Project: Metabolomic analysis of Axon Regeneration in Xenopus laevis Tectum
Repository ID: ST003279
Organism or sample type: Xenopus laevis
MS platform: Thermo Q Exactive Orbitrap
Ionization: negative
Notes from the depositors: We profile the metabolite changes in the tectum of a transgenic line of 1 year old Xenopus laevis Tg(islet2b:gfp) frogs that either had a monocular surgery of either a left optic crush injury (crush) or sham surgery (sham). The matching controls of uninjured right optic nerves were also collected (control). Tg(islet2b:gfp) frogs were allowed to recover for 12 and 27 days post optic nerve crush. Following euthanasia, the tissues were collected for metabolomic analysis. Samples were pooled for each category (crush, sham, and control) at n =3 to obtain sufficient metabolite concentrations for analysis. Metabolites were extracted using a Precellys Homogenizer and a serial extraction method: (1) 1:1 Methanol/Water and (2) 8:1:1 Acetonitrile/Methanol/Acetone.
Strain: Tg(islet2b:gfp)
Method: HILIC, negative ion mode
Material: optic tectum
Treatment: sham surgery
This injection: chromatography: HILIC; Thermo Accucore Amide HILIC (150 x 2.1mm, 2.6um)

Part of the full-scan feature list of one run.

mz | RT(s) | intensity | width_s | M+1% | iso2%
170.8325 | 246 | 3.3e3 | 18 | - | -
197.8037 | 247 | 1.5e4 | 9 | - | -
160.8384 | 247 | 1.2e4 | 10 | - | -
384.9358 | 247 | 6.3e3 | 13 | - | -
168.8748 | 247 | 4.5e3 | 10 | - | -
104.9527 | 247 | 3.8e3 | 13 | - | -
216.8768 | 247 | 3.6e3 | 16 | - | -
238.9316 | 247 | 3.4e3 | 21 | - | -
335.8623 | 247 | 3.2e3 | 12 | - | -
150.9407 | 247 | 2.9e3 | 16 | - | -
186.8830 | 247 | 2.9e3 | 9 | - | -
452.9234 | 247 | 2.7e3 | 12 | - | -
305.7758 | 247 | 2.4e3 | 10 | - | -
245.7524 | 247 | 2.2e3 | 12 | - | -
208.7862 | 247 | 2.1e3 | 19 | - | -
206.9442 | 247 | 2.1e3 | 23 | - | -
226.8237 | 247 | 2.0e3 | 16 | - | -
170.8718 | 247 | 2.0e3 | 17 | - | -
193.9179 | 247 | 1.9e3 | 15 | - | -
195.8161 | 248 | 4.9e3 | 16 | - | -
112.9872 | 248 | 3.6e3 | 18 | - | -
247.8902 | 248 | 3.5e3 | 23 | - | -
317.8015 | 248 | 2.6e3 | 8 | - | -
123.9010 | 249 | 4.5e4 | 5 | - | -
198.8080 | 249 | 4.4e4 | 8 | - | -
188.9326 | 249 | 5.6e3 | 14 | - | -
160.9535 | 249 | 2.8e3 | 14 | - | -
124.8935 | 249 | 2.2e3 | 12 | - | -
189.8917 | 249 | 2.1e3 | 17 | - | -
199.7996 | 250 | 3.7e3 | 12 | - | -
789.5160 | 250 | 2.5e3 | 10 | - | -
160.8376 | 251 | 5.5e3 | 12 | - | -
112.9866 | 251 | 4.0e3 | 9 | - | -
315.8045 | 251 | 2.9e3 | 14 | - | -
789.5356 | 251 | 2.4e3 | 15 | - | -
168.8355 | 251 | 2.4e3 | 20 | - | -
160.8685 | 253 | 3.6e3 | 3 | - | -
789.5493 | 253 | 2.3e3 | 9 | - | -
198.8080 | 254 | 2.5e4 | 8 | - | -
196.8109 | 254 | 1.9e4 | 8 | - | -
135.9700 | 254 | 5.3e3 | 8 | - | -
181.8602 | 254 | 3.1e3 | 9 | - | -
125.8831 | 254 | 2.8e3 | 14 | - | -
158.8459 | 255 | 5.4e4 | 6 | - | -
180.9724 | 255 | 3.9e4 | 4 | - | -
128.9586 | 255 | 2.9e4 | 7 | - | -
248.9606 | 255 | 2.5e4 | 4 | - | -
174.9554 | 255 | 1.9e4 | 17 | - | -
146.9377 | 255 | 1.9e4 | 4 | - | -
179.9021 | 255 | 1.9e4 | 6 | - | -
169.8732 | 255 | 1.5e4 | 5 | - | -
316.9482 | 255 | 1.5e4 | 4 | - | -
137.0082 | 255 | 1.1e4 | 4 | - | -
159.8444 | 255 | 9.8e3 | 4 | - | -
264.9347 | 255 | 8.8e3 | 4 | - | -
136.9088 | 255 | 8.4e3 | 4 | - | -
196.9466 | 255 | 7.4e3 | 4 | - | -
258.9160 | 255 | 7.2e3 | 20 | - | -
384.9358 | 255 | 6.7e3 | 4 | - | -
332.9223 | 255 | 6.1e3 | 6 | - | -
325.8333 | 255 | 5.3e3 | 6 | - | -
127.0003 | 255 | 4.9e3 | 6 | - | -
257.9193 | 255 | 4.8e3 | 6 | - | -
194.9148 | 255 | 4.0e3 | 7 | - | -
237.8613 | 255 | 2.7e3 | 20 | - | -
242.9435 | 255 | 2.2e3 | 24 | - | -
307.7729 | 255 | 2.2e3 | 23 | - | -
87.7254 | 255 | 2.1e3 | 23 | - | -
167.8359 | 257 | 9.3e3 | 9 | - | -
187.8605 | 259 | 3.0e4 | 8 | - | -
138.8592 | 260 | 1.6e4 | 7 | - | -
148.9517 | 261 | 3.5e3 | 6 | - | -
189.8575 | 262 | 2.9e4 | 7 | - | -
208.0643 | 263 | 4.8e4 | 8 | - | -
193.8151 | 263 | 2.5e4 | 4 | - | -
196.8109 | 263 | 9.6e3 | 9 | - | -
190.9279 | 268 | 5.4e4 | 4 | - | -
82.9529 | 268 | 4.9e4 | 4 | - | -
180.8990 | 268 | 2.6e4 | 7 | - | -
92.0058 | 268 | 2.3e4 | 4 | - | -
128.9586 | 268 | 1.5e4 | 4 | - | -
93.0067 | 268 | 9.1e3 | 4 | - | -
204.9437 | 268 | 6.0e3 | 7 | - | -
306.7726 | 268 | 3.4e3 | 5 | - | -
264.9346 | 268 | 2.9e3 | 9 | - | -
96.9589 | 268 | 2.6e3 | 18 | - | -
318.7983 | 268 | 2.2e3 | 14 | - | -
242.9434 | 268 | 2.1e3 | 7 | - | -
190.9279 | 272 | 3.4e4 | 10 | - | -
82.9529 | 272 | 3.2e4 | 4 | - | -
187.8604 | 272 | 2.9e4 | 6 | - | -
82.9706 | 272 | 2.2e4 | 4 | - | -
189.8575 | 272 | 1.9e4 | 7 | - | -
102.9556 | 272 | 8.3e3 | 4 | - | -
92.9268 | 272 | 5.1e3 | 10 | - | -
105.0181 | 272 | 4.8e3 | 4 | - | -
160.8377 | 272 | 2.6e3 | 15 | - | -
134.8650 | 274 | 1.8e4 | 6 | - | -
191.8546 | 274 | 2.1e3 | 8 | - | -
87.7257 | 274 | 1.9e3 | 34 | - | -
